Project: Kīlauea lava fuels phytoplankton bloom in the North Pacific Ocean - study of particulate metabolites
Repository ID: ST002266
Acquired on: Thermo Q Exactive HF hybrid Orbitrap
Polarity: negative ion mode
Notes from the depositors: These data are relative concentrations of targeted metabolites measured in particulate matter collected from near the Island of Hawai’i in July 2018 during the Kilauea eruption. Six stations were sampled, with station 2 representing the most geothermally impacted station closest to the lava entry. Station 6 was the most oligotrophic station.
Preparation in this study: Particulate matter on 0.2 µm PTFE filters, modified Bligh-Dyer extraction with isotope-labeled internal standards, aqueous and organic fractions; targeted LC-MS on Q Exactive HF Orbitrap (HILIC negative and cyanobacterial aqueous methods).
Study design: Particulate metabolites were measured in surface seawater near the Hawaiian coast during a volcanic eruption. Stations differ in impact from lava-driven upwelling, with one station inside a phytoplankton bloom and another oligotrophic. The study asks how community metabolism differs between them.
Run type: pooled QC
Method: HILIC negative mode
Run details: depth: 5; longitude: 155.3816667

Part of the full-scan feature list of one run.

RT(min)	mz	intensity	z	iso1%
16.04	60.957	1.8e5	-	-
16.06	117.018	1.0e5	-	-
16.07	60.979	9.6e4	-	-
16.09	165.019	8.1e4	-	-
16.09	129.055	7.0e4	-	-
16.11	199.170	7.4e4	-	-
16.11	118.941	5.7e4	-	-
16.12	60.967	1.6e5	-	-
16.14	283.630	9.0e4	-	-
16.15	61.003	1.5e5	-	-
16.15	272.884	5.6e4	-	-
16.20	138.937	1.3e5	-	-
16.20	60.979	7.6e4	-	-
16.21	109.040	2.7e5	-	-
16.21	61.009	1.0e5	-	-
16.23	227.739	1.3e5	-	-
16.23	60.967	1.2e5	-	-
16.23	207.953	9.5e4	-	-
16.24	60.869	3.3e5	-	-
16.24	211.282	6.8e4	-	-
16.29	107.035	3.3e5	-	-
16.29	91.029	1.7e5	-	-
16.29	121.051	1.0e5	-	-
16.29	171.138	9.7e4	-	-
16.29	92.024	8.8e4	-	-
16.29	61.005	8.3e4	-	-
16.29	87.008	8.1e4	-	-
16.29	172.976	7.6e4	-	-
16.32	195.905	1.9e5	-	-
16.32	214.832	5.0e4	-	-
16.34	61.010	1.2e5	-	-
16.37	114.933	2.6e5	-	-
16.37	60.974	1.2e5	-	-
16.37	190.918	1.2e5	-	-
16.38	112.985	7.8e4	-	-
16.38	165.019	7.3e4	-	-
16.40	117.018	7.5e4	-	-
16.43	95.979	1.6e5	-	-
16.43	84.008	7.0e4	-	-
16.45	60.957	1.6e5	-	-
16.45	316.891	1.1e5	-	-
16.45	61.036	1.0e5	-	-
16.45	346.872	7.9e4	-	-
16.46	98.024	9.6e4	-	-
16.46	60.974	8.8e4	-	-
16.48	214.081	2.8e5	-	-
16.48	134.894	1.5e5	-	-
16.49	61.027	1.8e5	-	-
16.49	85.028	8.3e4	-	-
16.51	60.967	1.2e5	-	-
16.52	60.967	1.6e5	-	-
16.55	61.027	1.9e5	-	-
16.55	135.982	7.8e4	-	-
16.60	60.974	1.3e5	-	-
16.60	130.983	1.2e5	-	-
16.60	161.979	8.1e4	-	-
16.61	143.915	2.2e5	-	-
16.61	272.884	8.2e4	-	-
16.63	107.933	1.1e5	-	-
16.63	61.010	1.0e5	-	-
16.63	140.965	9.8e4	-	-
16.63	218.970	8.4e4	-	-
16.63	238.870	6.7e4	-	-
16.63	89.023	6.3e4	-	-
16.65	61.036	1.8e5	-	-
16.65	60.947	1.6e5	-	-
16.65	207.953	9.7e4	-	-
16.65	87.008	7.1e4	-	-
16.68	133.017	9.1e4	-	-
16.69	132.056	2.2e5	-	-
16.69	171.067	1.2e5	-	-
16.69	316.891	9.3e4	-	-
16.69	214.832	6.6e4	-	-
16.71	61.004	1.2e5	-	-
16.71	138.019	7.1e4	-	-
16.72	118.926	2.1e5	-	-
16.72	162.976	5.9e4	-	-
16.74	98.024	1.3e5	-	-
16.75	91.029	3.3e5	-	-
16.75	65.013	2.8e5	-	-
16.75	145.051	2.5e5	-	-
16.75	68.013	2.2e5	-	-
16.75	92.024	2.1e5	-	-
16.75	148.051	1.9e5	-	-
16.75	118.040	1.1e5	-	-
16.75	86.024	9.1e4	-	-
16.77	161.979	7.6e4	-	-
16.78	82.029	1.5e5	-	-
16.78	123.055	7.3e4	-	-
16.81	60.979	1.1e5	-	-
16.81	96.976	7.1e4	-	-
16.81	157.012	6.5e4	-	-
16.81	138.914	5.7e4	-	-
16.83	60.957	2.0e5	-	-
16.83	87.008	8.9e4	-	-
16.88	60.967	1.3e5	-	-
16.89	138.019	7.6e4	-	-
16.91	64.000	9.1e4	-	-
16.92	60.980	1.2e5	-	-
16.92	227.739	1.1e5	-	-
